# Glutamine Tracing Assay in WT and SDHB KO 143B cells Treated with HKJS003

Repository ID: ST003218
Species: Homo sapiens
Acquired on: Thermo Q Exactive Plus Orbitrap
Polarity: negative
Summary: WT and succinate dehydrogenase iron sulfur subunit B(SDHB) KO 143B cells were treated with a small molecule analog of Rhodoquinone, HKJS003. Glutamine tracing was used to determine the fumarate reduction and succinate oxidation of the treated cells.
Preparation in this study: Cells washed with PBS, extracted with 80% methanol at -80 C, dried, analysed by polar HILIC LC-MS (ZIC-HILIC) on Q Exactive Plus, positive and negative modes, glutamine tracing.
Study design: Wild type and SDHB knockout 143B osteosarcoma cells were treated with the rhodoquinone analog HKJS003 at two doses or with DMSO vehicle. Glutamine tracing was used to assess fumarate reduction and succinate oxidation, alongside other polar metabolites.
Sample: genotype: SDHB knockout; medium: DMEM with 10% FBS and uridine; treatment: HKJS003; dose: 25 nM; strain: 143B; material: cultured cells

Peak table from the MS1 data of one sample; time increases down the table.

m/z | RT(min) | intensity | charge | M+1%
133.065 | 10.90 | 5.7e4 | - | -
253.121 | 10.90 | 5.5e4 | - | -
239.068 | 10.90 | 5.1e4 | - | -
125.023 | 10.90 | 5.0e4 | - | -
219.175 | 10.90 | 5.0e4 | - | -
281.116 | 10.90 | 4.9e4 | - | -
254.904 | 10.91 | 5.7e4 | - | -
196.885 | 10.93 | 3.6e5 | - | -
98.955 | 10.93 | 3.4e5 | - | -
216.909 | 10.93 | 2.6e5 | - | -
402.995 | 10.93 | 2.5e5 | 1 | 14
174.937 | 10.93 | 2.4e5 | - | -
372.985 | 10.93 | 2.0e5 | 1 | 4
118.941 | 10.93 | 1.9e5 | - | -
259.840 | 10.93 | 1.2e5 | - | -
216.919 | 10.93 | 1.2e5 | - | -
297.000 | 10.93 | 7.9e4 | - | -
298.011 | 10.93 | 5.5e4 | - | -
282.954 | 10.93 | 5.2e4 | - | -
550.937 | 10.93 | 5.1e4 | - | -
602.916 | 10.93 | 8.4e4 | - | -
357.913 | 10.95 | 1.2e5 | - | -
142.050 | 10.95 | 8.2e4 | - | -
173.118 | 10.95 | 6.9e4 | - | -
298.004 | 10.95 | 5.5e4 | - | -
486.969 | 10.95 | 5.2e4 | - | -
504.930 | 10.95 | 3.0e5 | 1 | 26
251.962 | 10.95 | 1.3e5 | - | -
353.899 | 10.95 | 1.2e5 | 1 | 16
117.019 | 10.97 | 2.8e5 | - | -
191.010 | 10.97 | 1.4e5 | - | -
107.037 | 10.97 | 1.3e5 | - | -
180.077 | 10.97 | 8.4e4 | - | -
83.013 | 10.97 | 8.4e4 | - | -
220.084 | 10.97 | 7.1e4 | - | -
285.111 | 10.97 | 5.9e4 | - | -
215.093 | 10.97 | 5.8e4 | - | -
137.071 | 10.97 | 5.3e4 | - | -
184.954 | 11.00 | 1.8e5 | - | -
197.037 | 11.00 | 1.5e5 | - | -
187.964 | 11.00 | 9.7e4 | - | -
294.959 | 11.00 | 8.9e4 | - | -
90.932 | 11.00 | 7.8e4 | - | -
290.968 | 11.00 | 7.8e4 | - | -
372.971 | 11.00 | 7.7e4 | - | -
198.040 | 11.00 | 7.3e4 | - | -
112.011 | 11.02 | 3.3e5 | - | -
87.035 | 11.02 | 1.9e5 | - | -
86.032 | 11.02 | 1.5e5 | - | -
186.961 | 11.02 | 1.4e5 | - | -
290.945 | 11.02 | 1.1e5 | - | -
164.115 | 11.02 | 8.2e4 | - | -
91.930 | 11.02 | 6.1e4 | - | -
294.994 | 11.05 | 2.0e5 | - | -
451.973 | 11.05 | 9.8e4 | - | -
376.984 | 11.05 | 8.8e4 | 1 | 24
254.991 | 11.05 | 6.7e4 | - | -
162.893 | 11.05 | 6.6e4 | - | -
115.920 | 11.05 | 5.2e4 | - | -
90.018 | 11.07 | 9.0e4 | - | -
447.959 | 11.07 | 6.4e4 | - | -
155.107 | 11.07 | 6.4e4 | - | -
235.013 | 11.07 | 4.9e4 | - | -
504.944 | 11.07 | 6.5e4 | - | -
88.003 | 11.09 | 7.2e4 | - | -
117.019 | 11.12 | 2.1e5 | - | -
194.946 | 11.12 | 1.4e5 | - | -
168.990 | 11.12 | 1.4e5 | - | -
97.028 | 11.12 | 6.4e4 | - | -
159.102 | 11.12 | 6.2e4 | - | -
217.015 | 11.12 | 6.2e4 | - | -
458.949 | 11.14 | 9.4e4 | - | -
98.966 | 11.14 | 8.3e4 | - | -
141.091 | 11.14 | 6.9e4 | - | -
293.998 | 11.14 | 6.5e4 | - | -
398.956 | 11.17 | 1.1e5 | - | -
87.019 | 11.17 | 6.8e4 | - | -
438.915 | 11.17 | 5.2e4 | 1 | 17
201.078 | 11.19 | 3.4e5 | - | -
117.020 | 11.19 | 3.1e5 | - | -
196.062 | 11.19 | 2.5e5 | - | -
135.030 | 11.19 | 2.5e5 | - | -
158.035 | 11.19 | 2.2e5 | - | -
169.051 | 11.19 | 1.9e5 | - | -
299.007 | 11.19 | 1.9e5 | - | -
158.071 | 11.19 | 1.8e5 | - | -
155.035 | 11.19 | 1.6e5 | - | -
143.035 | 11.19 | 1.4e5 | - | -
217.073 | 11.19 | 1.3e5 | - | -
123.030 | 11.19 | 1.3e5 | - | -
189.041 | 11.19 | 1.3e5 | - | -
146.046 | 11.19 | 1.2e5 | - | -
207.088 | 11.19 | 1.1e5 | - | -
104.024 | 11.19 | 1.1e5 | - | -
84.019 | 11.19 | 1.0e5 | - | -
168.041 | 11.19 | 1.0e5 | - | -
192.077 | 11.19 | 9.5e4 | - | -
246.100 | 11.19 | 9.5e4 | - | -
201.089 | 11.19 | 9.4e4 | - | -
227.105 | 11.19 | 9.3e4 | - | -
118.004 | 11.19 | 9.1e4 | - | -
182.963 | 11.19 | 8.6e4 | - | -
215.068 | 11.19 | 8.3e4 | - | -
231.089 | 11.19 | 8.3e4 | - | -
119.043 | 11.19 | 7.9e4 | - | -
123.038 | 11.19 | 7.7e4 | - | -
227.068 | 11.19 | 7.5e4 | - | -
93.045 | 11.19 | 7.4e4 | - | -
222.078 | 11.19 | 7.0e4 | - | -
238.085 | 11.19 | 6.8e4 | - | -
249.090 | 11.19 | 6.8e4 | - | -
112.003 | 11.19 | 6.2e4 | - | -
266.116 | 11.19 | 6.0e4 | - | -
259.095 | 11.19 | 5.8e4 | - | -
270.111 | 11.19 | 5.4e4 | - | -
263.105 | 11.19 | 4.9e4 | - | -
360.971 | 11.20 | 3.1e5 | 1 | 8
213.089 | 11.22 | 2.8e5 | - | -
147.030 | 11.22 | 2.3e5 | - | -
203.093 | 11.22 | 1.9e5 | - | -
159.030 | 11.22 | 1.8e5 | - | -
211.073 | 11.22 | 1.7e5 | - | -
142.040 | 11.22 | 1.6e5 | - | -
172.051 | 11.22 | 1.4e5 | - | -
176.057 | 11.22 | 1.3e5 | - | -
188.094 | 11.22 | 1.2e5 | - | -
176.935 | 11.22 | 1.2e5 | - | -
190.062 | 11.22 | 1.0e5 | - | -
218.104 | 11.22 | 1.0e5 | - | -
172.070 | 11.22 | 1.0e5 | - | -
215.093 | 11.22 | 1.0e5 | - | -
219.088 | 11.22 | 9.4e4 | - | -
174.041 | 11.22 | 9.4e4 | - | -
164.065 | 11.22 | 8.7e4 | - | -
199.133 | 11.22 | 8.1e4 | - | -
126.019 | 11.22 | 8.0e4 | - | -
258.100 | 11.22 | 7.7e4 | - | -
187.073 | 11.22 | 7.6e4 | - | -
206.068 | 11.22 | 6.9e4 | - | -
256.084 | 11.22 | 6.8e4 | - | -
234.100 | 11.22 | 6.2e4 | - | -
242.068 | 11.22 | 6.0e4 | - | -
95.060 | 11.22 | 6.0e4 | - | -
122.054 | 11.22 | 5.4e4 | - | -
238.910 | 11.22 | 5.0e4 | - | -
271.095 | 11.22 | 6.6e4 | - | -
604.071 | 11.22 | 6.4e4 | - | -
225.089 | 11.24 | 2.5e5 | - | -
228.089 | 11.24 | 2.5e5 | - | -
241.084 | 11.24 | 1.6e5 | - | -
481.978 | 11.24 | 1.5e5 | - | -
243.100 | 11.24 | 1.5e5 | - | -
237.089 | 11.24 | 1.4e5 | - | -
149.035 | 11.24 | 1.3e5 | - | -
226.073 | 11.24 | 1.3e5 | - | -
147.055 | 11.24 | 1.2e5 | - | -
253.085 | 11.24 | 1.1e5 | - | -
182.047 | 11.24 | 1.1e5 | - | -
269.116 | 11.24 | 1.1e5 | - | -
108.032 | 11.24 | 1.1e5 | - | -
223.074 | 11.24 | 1.0e5 | - | -
267.100 | 11.24 | 1.0e5 | - | -
117.045 | 11.24 | 9.9e4 | - | -
212.057 | 11.24 | 9.5e4 | - | -
122.071 | 11.24 | 9.3e4 | - | -
119.035 | 11.24 | 8.2e4 | - | -
282.111 | 11.24 | 8.0e4 | - | -
251.968 | 11.24 | 7.7e4 | - | -
131.044 | 11.24 | 7.5e4 | - | -
139.014 | 11.24 | 7.3e4 | - | -
178.073 | 11.24 | 6.9e4 | - | -
226.110 | 11.24 | 6.8e4 | - | -
229.073 | 11.24 | 6.4e4 | - | -
123.066 | 11.24 | 6.2e4 | - | -
294.111 | 11.24 | 6.2e4 | - | -
254.105 | 11.24 | 6.1e4 | - | -
256.095 | 11.24 | 5.9e4 | - | -
194.056 | 11.24 | 5.9e4 | - | -
152.059 | 11.24 | 5.9e4 | - | -
280.096 | 11.24 | 5.4e4 | - | -
244.120 | 11.24 | 5.3e4 | - | -
480.931 | 11.24 | 5.2e4 | - | -
253.121 | 11.24 | 5.1e4 | - | -
273.111 | 11.24 | 5.0e4 | - | -
240.100 | 11.24 | 5.0e4 | - | -
278.116 | 11.24 | 4.9e4 | - | -
482.975 | 11.27 | 4.1e5 | 1 | 11
111.044 | 11.29 | 5.2e4 | - | -
94.003 | 11.31 | 2.9e5 | - | -
144.019 | 11.31 | 8.9e4 | - | -
197.057 | 11.31 | 6.6e4 | - | -
238.073 | 11.31 | 5.8e4 | - | -
101.018 | 11.31 | 5.4e4 | - | -
221.104 | 11.31 | 4.8e4 | - | -
369.000 | 11.34 | 2.5e5 | 1 | 7
254.913 | 11.34 | 8.3e4 | - | -
164.115 | 11.34 | 7.3e4 | - | -
72.992 | 11.34 | 6.9e4 | - | -
277.106 | 11.34 | 6.6e4 | - | -
136.961 | 11.34 | 6.6e4 | - | -
97.028 | 11.34 | 5.9e4 | - | -
251.042 | 11.34 | 5.1e4 | - | -
168.077 | 11.34 | 4.9e4 | - | -
173.118 | 11.36 | 6.1e4 | - | -
117.019 | 11.38 | 3.0e5 | - | -
131.082 | 11.38 | 2.9e5 | - | -
76.003 | 11.38 | 2.7e5 | - | -
132.039 | 11.38 | 1.5e5 | - | -
242.105 | 11.38 | 1.4e5 | - | -
239.105 | 11.38 | 1.4e5 | - | -
232.084 | 11.38 | 1.3e5 | - | -
230.068 | 11.38 | 1.3e5 | - | -
115.029 | 11.38 | 1.2e5 | - | -
244.084 | 11.38 | 1.2e5 | - | -
158.054 | 11.38 | 1.1e5 | - | -
220.084 | 11.38 | 9.5e4 | - | -
149.082 | 11.38 | 8.5e4 | - | -
92.032 | 11.38 | 8.2e4 | - | -
163.050 | 11.38 | 7.9e4 | - | -
141.066 | 11.38 | 7.4e4 | - | -
226.084 | 11.38 | 7.3e4 | - | -
186.041 | 11.38 | 7.2e4 | - | -
257.079 | 11.38 | 6.3e4 | - | -
87.019 | 11.38 | 6.2e4 | - | -
195.067 | 11.38 | 6.0e4 | - | -
221.068 | 11.38 | 6.0e4 | - | -
199.098 | 11.38 | 5.9e4 | - | -
137.071 | 11.38 | 5.3e4 | - | -
262.095 | 11.38 | 5.2e4 | - | -
235.083 | 11.38 | 5.2e4 | - | -
223.083 | 11.38 | 5.0e4 | - | -
150.001 | 11.41 | 5.1e4 | - | -
174.012 | 11.43 | 6.6e4 | - | -
174.946 | 11.46 | 2.3e5 | - | -
99.044 | 11.46 | 6.5e4 | - | -
130.094 | 11.46 | 5.5e4 | - | -
140.071 | 11.46 | 4.9e4 | - | -
115.014 | 11.48 | 1.9e5 | - | -
84.019 | 11.48 | 1.2e5 | - | -
174.041 | 11.48 | 7.9e4 | - | -
93.045 | 11.48 | 7.0e4 | - | -
137.054 | 11.48 | 6.4e4 | - | -
129.030 | 11.48 | 6.4e4 | - | -
101.034 | 11.48 | 6.3e4 | - | -
164.057 | 11.48 | 6.1e4 | - | -
180.041 | 11.48 | 5.7e4 | - | -
91.930 | 11.48 | 5.0e4 | - | -
90.970 | 11.48 | 5.0e4 | - | -
344.062 | 11.51 | 1.1e5 | - | -
213.149 | 11.51 | 6.2e4 | - | -
164.071 | 11.55 | 4.1e5 | - | -
117.020 | 11.55 | 1.8e5 | - | -
422.088 | 11.55 | 1.7e5 | 1 | 16
371.018 | 11.55 | 1.2e5 | - | -
187.073 | 11.55 | 7.1e4 | - | -
95.060 | 11.55 | 6.7e4 | - | -
119.035 | 11.55 | 6.7e4 | - | -
106.044 | 11.55 | 6.1e4 | - | -
224.094 | 11.58 | 9.6e4 | - | -
104.034 | 11.58 | 7.6e4 | - | -
131.043 | 11.58 | 7.6e4 | - | -
197.083 | 11.58 | 7.0e4 | - | -
217.084 | 11.58 | 6.6e4 | - | -
87.039 | 11.58 | 6.2e4 | - | -
231.100 | 11.58 | 6.0e4 | - | -
373.032 | 11.60 | 6.3e4 | - | -
118.004 | 11.63 | 9.0e4 | - | -
164.065 | 11.63 | 7.1e4 | - | -
133.045 | 11.63 | 6.2e4 | - | -
136.039 | 11.63 | 5.4e4 | - | -
140.034 | 11.63 | 5.1e4 | - | -
401.993 | 11.65 | 1.4e5 | - | -
159.102 | 11.65 | 6.0e4 | - | -
374.028 | 11.65 | 5.5e4 | - | -
116.042 | 11.65 | 5.1e4 | - | -
407.010 | 11.67 | 1.2e5 | - | -
144.110 | 11.67 | 7.7e4 | - | -
101.018 | 11.67 | 7.1e4 | - | -
97.028 | 11.67 | 6.2e4 | - | -
117.068 | 11.67 | 5.4e4 | - | -
152.059 | 11.67 | 5.0e4 | - | -
375.038 | 11.68 | 4.2e5 | - | -
372.016 | 11.68 | 8.3e4 | - | -
376.035 | 11.70 | 2.9e5 | - | -
338.049 | 11.70 | 2.0e5 | - | -
343.066 | 11.70 | 1.7e5 | - | -
95.916 | 11.70 | 1.3e5 | - | -
192.077 | 11.70 | 6.2e4 | - | -
151.039 | 11.70 | 5.0e4 | - | -
252.924 | 11.70 | 4.9e4 | - | -
143.915 | 11.72 | 1.6e5 | - | -
377.033 | 11.72 | 6.9e4 | - | -
159.113 | 11.72 | 6.4e4 | - | -
154.946 | 11.72 | 4.9e4 | - | -
408.007 | 11.75 | 8.6e4 | 1 | 40
213.149 | 11.77 | 5.9e4 | - | -
130.094 | 11.77 | 5.2e4 | - | -
112.936 | 11.80 | 7.5e4 | - | -
98.966 | 11.80 | 7.4e4 | - | -
136.990 | 11.80 | 6.5e4 | - | -
136.891 | 11.82 | 1.1e5 | - | -
117.020 | 11.84 | 2.6e5 | - | -
118.004 | 11.84 | 1.2e5 | - | -
117.045 | 11.84 | 8.5e4 | - | -
192.077 | 11.84 | 8.4e4 | - | -
132.039 | 11.84 | 8.4e4 | - | -
207.088 | 11.84 | 8.4e4 | - | -
172.070 | 11.84 | 7.8e4 | - | -
182.056 | 11.84 | 7.8e4 | - | -
106.044 | 11.84 | 7.8e4 | - | -
212.057 | 11.84 | 7.7e4 | - | -
231.088 | 11.84 | 7.4e4 | - | -
164.065 | 11.84 | 7.3e4 | - | -
119.035 | 11.84 | 7.2e4 | - | -
163.050 | 11.84 | 7.2e4 | - | -
168.041 | 11.84 | 7.1e4 | - | -
108.032 | 11.84 | 7.1e4 | - | -
160.892 | 11.84 | 7.0e4 | - | -
96.044 | 11.84 | 6.7e4 | - | -
141.066 | 11.84 | 5.9e4 | - | -
106.036 | 11.84 | 5.8e4 | - | -
160.070 | 11.84 | 5.7e4 | - | -
135.038 | 11.84 | 5.7e4 | - | -
187.073 | 11.84 | 5.6e4 | - | -
139.014 | 11.84 | 5.5e4 | - | -
95.060 | 11.84 | 5.5e4 | - | -
131.043 | 11.84 | 5.5e4 | - | -
92.032 | 11.84 | 5.4e4 | - | -
206.068 | 11.84 | 5.4e4 | - | -
149.082 | 11.84 | 5.3e4 | - | -
130.050 | 11.84 | 5.3e4 | - | -
162.893 | 11.87 | 9.6e4 | - | -
159.893 | 11.87 | 6.3e4 | - | -
178.884 | 11.87 | 6.2e4 | - | -
173.118 | 11.87 | 5.8e4 | - | -
155.070 | 11.87 | 5.4e4 | - | -
601.011 | 11.87 | 9.2e4 | 1 | 19
521.984 | 11.89 | 1.1e5 | - | -
522.981 | 11.89 | 6.4e4 | - | -
316.890 | 11.89 | 5.9e4 | - | -
156.894 | 11.89 | 5.5e4 | - | -
117.019 | 11.92 | 2.0e5 | - | -
524.975 | 11.92 | 7.3e4 | - | -
137.054 | 11.92 | 6.6e4 | - | -
178.073 | 11.92 | 6.1e4 | - | -
79.029 | 11.92 | 6.0e4 | - | -
72.992 | 11.92 | 5.2e4 | - | -
525.973 | 11.92 | 5.0e4 | - | -
127.039 | 11.92 | 4.8e4 | - | -
101.034 | 11.94 | 6.8e4 | - | -
134.061 | 11.99 | 7.0e4 | - | -
97.028 | 11.99 | 6.2e4 | - | -
216.853 | 12.01 | 1.8e5 | - | -
294.831 | 12.01 | 8.8e4 | - | -
122.966 | 12.04 | 5.7e4 | - | -
131.083 | 12.06 | 2.5e5 | - | -
273.883 | 12.06 | 1.5e5 | 1 | 5
117.020 | 12.06 | 1.3e5 | - | -
144.019 | 12.06 | 6.6e4 | - | -
224.916 | 12.06 | 6.4e4 | - | -
200.173 | 12.06 | 5.5e4 | - | -
199.097 | 12.06 | 5.3e4 | - | -
228.932 | 12.06 | 5.2e4 | - | -
160.070 | 12.06 | 4.9e4 | - | -
165.066 | 12.06 | 4.9e4 | - | -
159.102 | 12.09 | 6.7e4 | - | -
216.928 | 12.11 | 1.7e5 | - | -
158.943 | 12.11 | 1.2e5 | - | -
133.065 | 12.11 | 5.9e4 | - | -
99.044 | 12.11 | 5.6e4 | - | -
130.094 | 12.11 | 5.5e4 | - | -
117.074 | 12.11 | 5.0e4 | - | -
117.020 | 12.13 | 1.6e5 | - | -
350.861 | 12.13 | 9.6e4 | - | -
136.961 | 12.13 | 7.7e4 | - | -
85.998 | 12.13 | 5.7e4 | - | -
212.057 | 12.16 | 5.4e4 | - | -
274.881 | 12.18 | 6.6e4 | - | -
168.041 | 12.18 | 6.0e4 | - | -
118.932 | 12.18 | 5.4e4 | - | -
93.000 | 12.21 | 7.1e4 | - | -
485.200 | 12.21 | 6.8e4 | 1 | 23
161.913 | 12.21 | 6.3e4 | - | -
136.949 | 12.21 | 5.4e4 | - | -
133.991 | 12.23 | 9.1e4 | - | -
196.928 | 12.23 | 5.5e4 | - | -
169.086 | 12.23 | 4.8e4 | - | -
115.029 | 12.26 | 7.3e4 | - | -
197.083 | 12.26 | 6.5e4 | - | -
146.046 | 12.26 | 6.3e4 | - | -
117.045 | 12.26 | 5.7e4 | - | -
141.066 | 12.26 | 5.4e4 | - | -
174.041 | 12.26 | 5.0e4 | - | -
123.038 | 12.26 | 4.9e4 | - | -
196.910 | 12.28 | 6.4e4 | - | -
130.094 | 12.28 | 6.2e4 | - | -
96.044 | 12.28 | 5.2e4 | - | -
92.928 | 12.30 | 6.5e4 | - | -
159.102 | 12.30 | 6.0e4 | - | -
170.996 | 12.33 | 7.5e4 | - | -
